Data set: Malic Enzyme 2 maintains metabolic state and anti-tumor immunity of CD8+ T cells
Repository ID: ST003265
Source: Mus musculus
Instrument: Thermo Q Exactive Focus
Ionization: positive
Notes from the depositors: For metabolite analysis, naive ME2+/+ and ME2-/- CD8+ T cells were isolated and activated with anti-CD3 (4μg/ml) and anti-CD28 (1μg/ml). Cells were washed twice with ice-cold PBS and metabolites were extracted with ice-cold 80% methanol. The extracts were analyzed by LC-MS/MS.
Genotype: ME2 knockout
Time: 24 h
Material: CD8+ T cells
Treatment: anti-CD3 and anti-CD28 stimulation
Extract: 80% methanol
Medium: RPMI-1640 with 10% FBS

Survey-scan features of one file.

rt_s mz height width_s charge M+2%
846 405.901 1.4e5 8 - -
846 403.826 1.3e5 6 - -
846 417.921 1.3e5 8 - -
846 98.096 1.2e5 10 - -
846 647.737 1.1e5 6 - -
846 214.963 1.1e5 10 - -
848 303.879 1.9e6 11 - -
848 385.824 9.3e5 10 - -
848 230.922 7.0e5 7 - -
848 305.877 5.1e5 13 - -
848 394.043 3.3e5 6 - -
848 345.889 3.2e5 13 - -
848 376.931 2.7e5 17 - -
848 246.928 2.6e5 13 - -
848 425.817 1.9e5 10 - -
848 338.065 1.9e5 6 - -
848 94.065 1.4e5 10 - -
848 353.876 1.3e5 7 - -
848 846.292 1.1e5 6 - -
849 84.081 3.9e5 183 - -
849 387.822 3.2e5 11 - -
849 129.139 3.1e5 14 - -
849 441.791 2.6e5 11 - -
849 485.781 2.5e5 10 - -
849 347.859 2.2e5 10 - -
849 289.903 1.9e5 8 - -
849 523.736 1.9e5 10 - -
849 469.807 1.4e5 6 - -
849 89.060 1.2e5 7 - -
849 347.887 1.2e5 10 - -
851 291.975 2.2e6 6 - -
851 146.165 2.0e6 22 - -
851 399.013 1.9e6 7 - -
851 436.969 9.4e5 7 - -
851 198.052 7.7e5 6 - -
851 101.060 6.8e5 8 - -
851 323.102 5.0e5 7 - -
851 198.089 5.0e5 7 - -
851 268.878 4.1e5 6 - -
851 345.084 3.8e5 6 - -
851 383.039 3.2e5 6 - -
851 212.852 3.2e5 6 - -
851 355.091 3.0e5 8 - -
851 668.027 2.9e5 6 - -
851 401.011 2.6e5 7 - -
851 293.973 2.4e5 6 - -
851 438.967 2.3e5 6 - -
851 236.941 2.0e5 23 - -
851 416.867 1.5e5 19 - -
851 276.868 1.4e5 6 - -
851 139.015 1.3e5 6 - -
851 258.936 1.1e5 8 - -
851 304.248 1.1e5 6 - -
852 684.001 1.6e6 7 - -
852 186.076 3.5e5 6 - -
852 176.103 1.5e5 6 - -
852 147.168 1.5e5 15 - -
852 318.891 1.4e5 7 - -
853 721.956 9.3e5 7 - -
853 89.107 6.9e5 176 - -
853 236.887 6.8e5 21 - -
853 257.933 5.2e5 16 - -
853 178.879 2.9e5 10 - -
853 295.933 2.8e5 19 - -
853 638.701 2.3e5 16 - -
853 112.978 2.1e5 31 - -
853 334.922 2.1e5 11 - -
853 236.921 2.1e5 9 - -
853 219.946 2.0e5 20 - -
853 304.863 2.0e5 21 - -
853 254.917 1.9e5 17 - -
853 610.184 1.8e5 18 - -
853 318.118 1.7e5 24 - -
853 358.853 1.5e5 12 - -
853 126.022 1.4e5 13 - -
853 114.893 1.2e5 9 - -
855 137.943 1.3e6 19 - -
855 196.952 1.1e6 25 - -
855 348.070 5.5e5 8 - -
855 432.841 4.9e5 17 - -
855 156.149 4.8e5 31 - -
855 112.896 3.3e5 22 - -
855 139.915 3.1e5 24 - -
855 233.078 3.1e5 30 - -
855 386.026 2.5e5 7 - -
855 429.240 2.1e5 23 - -
855 189.052 1.9e5 23 - -
855 423.982 1.8e5 6 - -
855 412.821 1.7e5 13 - -
855 414.735 1.5e5 8 - -
855 236.945 1.2e5 8 - -
855 672.698 1.1e5 8 - -
856 196.868 1.5e6 7 - -
856 310.819 9.1e5 7 - -
856 252.835 7.0e5 5 - -
856 334.780 5.4e5 4 - -
856 408.796 5.1e5 5 - -
856 140.936 4.0e5 18 - -
856 278.862 3.4e5 15 - -
856 388.719 2.6e5 5 - -
